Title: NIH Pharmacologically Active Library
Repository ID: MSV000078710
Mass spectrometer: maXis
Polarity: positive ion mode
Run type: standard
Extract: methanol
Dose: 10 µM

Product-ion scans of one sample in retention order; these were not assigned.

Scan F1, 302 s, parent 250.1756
strong (>30%): 106.0642 162.1184 248.2368
medium (5-30%): 69.9832 120.0815 122.0603 130.9420 133.0606 143.0748 157.0270 168.9193 176.1386 234.9644 237.0897

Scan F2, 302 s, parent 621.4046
strong (>30%): 619.2948 619.3986 621.4073
medium (5-30%): 155.0702 156.0185 188.1431 204.0466 287.3203 290.9382 292.9038 387.2066 458.7719 469.8456 518.8375

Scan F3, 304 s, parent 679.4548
strong (>30%): 679.4524
medium (5-30%): 202.1123 279.1041 365.1240 380.8685 418.9047 438.2077 446.1474 487.8244 533.9254 539.4216 581.4546 647.6934 677.5931

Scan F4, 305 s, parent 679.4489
strong (>30%): 679.4565
medium (5-30%): 155.0628 273.1670 372.1746 418.1349 429.2869 450.3738 495.7426 503.9662 621.1884 621.4415 659.2479 677.3751
weak (<5%): 539.8190

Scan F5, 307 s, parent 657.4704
strong (>30%): 93.8620 117.0900 134.9998 175.1324 201.0440 372.8585 433.8394 442.9829 451.4897 467.3768 472.8143 526.8522 583.8757 627.3751

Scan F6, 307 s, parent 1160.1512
strong (>30%): 239.1642
medium (5-30%): 159.8430 206.2017 228.0928 241.1710 346.0217 355.8953 473.3295 592.8702 781.1110 784.5638 928.7728 943.9670 944.0263

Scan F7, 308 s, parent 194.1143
strong (>30%): 134.0590 150.0529 151.0595 152.0662
medium (5-30%): 45.0019 94.9391 107.0681 113.9554 133.0825 135.0673 138.9294 167.0876 179.0942 194.1142

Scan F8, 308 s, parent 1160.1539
strong (>30%): 235.1567 237.1817 239.1597 943.9564
medium (5-30%): 170.0543 204.1234 237.1418 239.0923 239.1229 239.2131 240.1640 243.1129 783.2263 912.5632

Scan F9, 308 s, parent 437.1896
strong (>30%): 119.0879 169.0435 176.0369 236.1589 253.0187 296.0393 319.7741 332.8611 335.2585 340.7437 341.0708 343.3611 363.2057 422.3212

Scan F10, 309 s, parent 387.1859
strong (>30%): 63.9690 98.9842 146.0807 154.0829 175.0125 231.0785 250.8956 264.8654 269.1324 277.0196 300.1562 306.8973 331.1247
medium (5-30%): 219.8538

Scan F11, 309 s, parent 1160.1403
strong (>30%): 239.0983 239.1564 239.2337 240.1623 241.0659 409.1683 577.4105 757.7847 758.6945 797.9785 803.3853 823.8006 842.1426 943.9954

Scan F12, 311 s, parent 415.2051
strong (>30%): 91.0581 111.0441 115.0586 117.0700 119.0857 120.0870 124.1161 139.0114 152.9804 200.9253 201.9310 232.8970 294.1894 313.1317

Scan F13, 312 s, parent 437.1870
strong (>30%): 303.1203 437.1927
medium (5-30%): 102.0885 123.1113 175.1505 179.0734 180.9963 197.0806 215.1006 229.0765 231.1780 303.9159 307.9054 364.1199

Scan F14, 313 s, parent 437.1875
strong (>30%): 437.1898
medium (5-30%): 107.0852 128.8638 175.9683 202.1082 212.1052 213.1588 303.1195 374.8361 399.0491 408.1901
weak (<5%): 140.9849 144.0262 285.8273

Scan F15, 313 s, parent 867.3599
strong (>30%): 453.1662 454.1690
medium (5-30%): 438.1945 455.1685
weak (<5%): 323.0710 343.9289 437.2004 452.1322 452.7504 453.2876 455.0997 596.1161 696.2253 808.5944

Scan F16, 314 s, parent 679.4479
strong (>30%): 320.9779 437.1945 438.1975 453.1497 677.4395 679.4474
medium (5-30%): 221.9302 250.9142 251.9115 303.1184 304.1207 377.0281 467.3031 529.9994

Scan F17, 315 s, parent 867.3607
strong (>30%): 453.1649 454.1711
medium (5-30%): 175.0953 261.1468 292.1174 448.3484 455.1693 456.6639 510.8616
weak (<5%): 346.1474 365.6715 437.1905 452.7972 621.0195

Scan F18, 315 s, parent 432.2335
strong (>30%): 58.8905 107.0890 108.0898 119.0828 135.0832 166.0395 169.0512 170.0568 185.0110 209.0466 235.0742 341.1883 345.8994 345.9771

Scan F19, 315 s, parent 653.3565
strong (>30%): 437.1924 438.1943
medium (5-30%): 260.0864 284.6879 303.1082 303.1498 332.9336 395.9026 414.3014 483.9980 499.9214 605.0919 608.5240 623.3927

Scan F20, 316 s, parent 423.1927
strong (>30%): 125.0937 140.9589 173.1177 223.1180 336.9149 343.3497 423.1969
medium (5-30%): 202.1063 210.0060 217.0882 295.1289 368.3559 371.8634 416.3701

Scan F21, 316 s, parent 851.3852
strong (>30%): 437.1925
medium (5-30%): 132.9860 133.0801 357.2518 391.0345 431.8348 438.1030 438.1898 440.2053 497.7963 645.6984 675.9819 712.0545 807.9877

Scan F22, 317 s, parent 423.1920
strong (>30%): 423.1968
medium (5-30%): 64.0359 84.9147 135.1200 161.9511 197.0899 234.1901 249.0578 278.9410 305.1250 339.1877 341.2105 366.1667 368.3867

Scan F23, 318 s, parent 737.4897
strong (>30%): 223.1657 226.9429 242.9144 318.8849 329.2541 437.0249 437.1931 451.2782 491.2238 494.6663 551.3346 605.3859 661.7646 672.8242

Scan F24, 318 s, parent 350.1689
strong (>30%): 79.0052 175.0954 197.0955 250.1274 251.0690 278.1123 280.0923 280.1357 290.1274 292.1073 307.1113 308.1690 322.1787 350.1714

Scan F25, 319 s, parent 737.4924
strong (>30%): 737.4949
medium (5-30%): 162.9304 184.1161 429.1178 458.9766 471.2618 487.2001 540.4481 623.1495 724.6501
weak (<5%): 180.0739 489.8925 514.8646 603.3944

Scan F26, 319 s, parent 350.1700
strong (>30%): 265.1408 306.1141 322.1798 332.1941 350.1717
medium (5-30%): 122.0735 201.8915 263.0900 265.1065 275.9439 279.1092 288.1002 305.1737 323.1936

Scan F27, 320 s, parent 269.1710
strong (>30%): 86.0925 91.0587 98.9545 107.0836 119.0857 122.0998 139.0765 145.1057 151.1395 158.9182 167.1426 177.1292 185.1157 195.1525

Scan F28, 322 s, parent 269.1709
strong (>30%): 105.0702 107.0514 107.0849 109.0983 111.0825 117.0699 133.1008 135.0763 135.1230 137.0956 139.0736 149.1312 167.1411 195.1403

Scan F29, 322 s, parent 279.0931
strong (>30%): 121.0244 124.0384 133.0678 138.9363 145.0624 154.9363 157.0992 192.0176 201.0409 202.1544 205.8672 214.1217 220.1724 261.0758

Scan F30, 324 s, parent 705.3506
strong (>30%): 212.0964 232.8667 289.1751 302.0727 345.3735 360.1126 412.9853 437.1974 438.1817 465.7982 468.0518 544.0068 545.1819 600.8830
